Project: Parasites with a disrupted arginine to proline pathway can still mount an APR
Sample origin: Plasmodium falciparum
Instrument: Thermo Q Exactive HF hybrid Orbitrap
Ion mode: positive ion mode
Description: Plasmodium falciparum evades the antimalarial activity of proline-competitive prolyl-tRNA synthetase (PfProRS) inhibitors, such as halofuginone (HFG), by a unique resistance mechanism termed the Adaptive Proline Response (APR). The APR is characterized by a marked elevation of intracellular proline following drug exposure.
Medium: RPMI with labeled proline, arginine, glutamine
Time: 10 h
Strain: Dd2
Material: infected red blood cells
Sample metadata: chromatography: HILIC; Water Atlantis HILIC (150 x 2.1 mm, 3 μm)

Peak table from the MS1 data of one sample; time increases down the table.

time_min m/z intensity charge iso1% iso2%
15.47 118.065 8.3e5 - - -
15.47 172.133 9.8e5 - - -
15.47 163.133 6.8e5 - - -
15.49 158.027 3.9e6 - - -
15.49 216.085 2.4e6 - - -
15.49 141.000 1.4e6 - - -
15.50 100.075 3.7e6 - - -
15.50 118.086 1.2e6 - - -
15.50 130.159 8.0e5 - - -
15.50 144.982 5.2e5 - - -
15.50 196.169 4.1e6 - - -
15.50 199.188 7.8e5 - - -
15.50 167.013 4.8e5 - - -
15.51 163.133 6.3e5 - - -
15.51 74.096 8.1e5 - - -
15.51 194.154 4.3e5 - - -
15.52 100.075 3.8e6 - - -
15.52 163.133 5.9e5 - - -
15.54 100.075 3.5e6 - - -
15.54 74.096 9.4e5 - - -
15.54 214.083 4.1e5 - - -
15.54 130.159 7.8e5 - - -
15.55 100.075 3.7e6 - - -
15.55 118.065 7.8e5 - - -
15.56 118.086 1.2e6 - - -
15.56 74.096 8.7e5 - - -
15.56 144.982 5.3e5 - - -
15.57 216.085 2.0e6 - - -
15.57 141.000 1.2e6 - - -
15.58 158.027 2.8e6 - - -
15.58 125.986 1.4e6 - - -
15.58 118.065 7.8e5 - - -
15.58 194.115 5.5e5 - - -
15.58 144.982 5.0e5 - - -
15.58 74.096 8.9e5 - - -
15.58 167.013 5.1e5 - - -
15.60 141.958 1.5e6 - - -
15.61 130.159 8.3e5 - - -
15.61 100.075 3.9e6 - - -
15.61 125.986 1.5e6 - - -
15.61 182.985 1.1e6 - - -
15.61 163.133 6.6e5 - - -
15.61 197.173 5.8e5 - - -
15.61 194.154 4.6e5 - - -
15.63 118.065 8.7e5 - - -
15.63 100.075 4.0e6 - - -
15.65 216.085 2.2e6 - - -
15.66 158.027 2.3e6 - - -
15.66 141.958 1.6e6 - - -
15.66 197.173 5.3e5 - - -
15.67 167.013 5.0e5 - - -
15.67 118.086 1.2e6 1 7 -
15.68 125.986 1.5e6 - - -
15.68 172.133 1.0e6 - - -
15.68 118.065 8.3e5 - - -
15.68 199.188 8.4e5 1 7 -
15.68 144.982 5.2e5 - - -
15.69 216.085 2.2e6 - - -
15.69 141.000 1.1e6 - - -
15.70 100.075 3.8e6 - - -
15.70 141.958 1.4e6 - - -
15.70 118.086 1.1e6 - - -
15.70 74.096 9.0e5 - - -
15.70 130.159 8.4e5 - - -
15.70 84.960 6.2e5 - - -
15.70 167.013 5.0e5 - - -
15.71 84.960 5.7e5 - - -
15.72 100.075 3.7e6 - - -
15.72 125.986 1.5e6 - - -
15.72 163.133 6.1e5 - - -
15.72 194.154 4.3e5 - - -
15.72 197.173 5.2e5 - - -
15.73 84.960 5.8e5 - - -
15.73 199.188 7.6e5 - - -
15.73 84.960 5.7e5 - - -
15.74 216.085 2.2e6 - - -
15.75 187.225 1.6e6 - - -
15.75 74.096 9.1e5 - - -
15.75 196.170 4.1e6 - - -
15.75 146.165 4.0e6 - - -
15.75 141.958 1.5e6 - - -
15.75 199.189 7.8e5 - - -
15.75 84.960 6.2e5 - - -
15.76 167.013 5.0e5 - - -
15.76 214.095 4.1e5 - - -
15.77 100.075 3.9e6 - - -
15.77 118.065 8.1e5 - - -
15.77 194.154 4.4e5 - - -
15.78 196.170 4.3e6 - - -
15.78 146.165 3.8e6 - - -
15.79 216.085 2.2e6 - - -
15.80 118.086 1.0e6 - - -
15.80 74.096 9.0e5 - - -
15.80 118.065 8.4e5 - - -
15.80 84.960 5.5e5 - - -
15.82 84.960 5.4e5 - - -
15.82 118.086 1.1e6 - - -
15.82 118.065 8.1e5 - - -
15.82 130.159 6.9e5 - - -
15.83 141.000 1.2e6 - - -
15.83 197.173 4.5e5 1 10 -
15.83 214.083 4.1e5 - - -
15.85 182.985 9.5e5 - - -
15.85 197.173 5.7e5 1 8 -
15.86 279.093 1.7e6 - - -
15.86 125.986 1.4e6 - - -
15.86 118.086 1.3e6 - - -
15.86 182.985 1.1e6 - - -
15.86 74.096 9.8e5 - - -
15.86 130.159 8.1e5 - - -
15.86 199.188 7.7e5 - - -
15.86 144.982 5.2e5 - - -
15.87 118.065 7.7e5 - - -
15.87 196.169 4.1e6 - - -
15.87 163.133 6.4e5 - - -
15.87 84.960 5.9e5 - - -
15.88 146.165 4.0e6 - - -
15.88 216.085 2.1e6 - - -
15.88 130.159 8.0e5 - - -
15.88 167.013 5.1e5 - - -
15.88 141.958 1.5e6 - - -
15.89 187.225 1.8e6 - - -
15.89 130.159 7.8e5 - - -
15.89 216.085 2.4e6 - - -
15.90 144.982 5.1e5 - - -
15.91 100.075 3.7e6 - - -
15.91 125.986 1.5e6 - - -
15.91 130.159 8.4e5 - - -
15.91 146.165 4.1e6 1 7 -
15.91 141.958 1.4e6 - - -
15.91 118.086 1.2e6 - - -
15.92 130.159 7.7e5 - - -
15.93 216.085 2.1e6 - - -
15.95 141.000 1.3e6 - - -
15.95 74.096 8.8e5 - - -
15.96 100.075 3.9e6 - - -
15.96 125.986 1.6e6 - - -
15.96 172.133 1.0e6 - - -
15.96 124.087 4.3e5 - - -
15.96 216.085 2.2e6 - - -
15.96 141.000 1.1e6 - - -
15.96 118.065 8.1e5 - - -
15.98 141.958 1.5e6 - - -
15.98 130.159 8.7e5 - - -
15.98 124.087 4.0e5 - - -
15.98 74.096 8.9e5 - - -
15.98 84.960 5.7e5 - - -
15.98 144.982 4.5e5 - - -
15.99 146.165 4.0e6 - - -
15.99 199.189 7.7e5 - - -
15.99 158.027 3.4e6 - - -
15.99 118.086 1.1e6 - - -
15.99 214.084 4.6e5 - - -
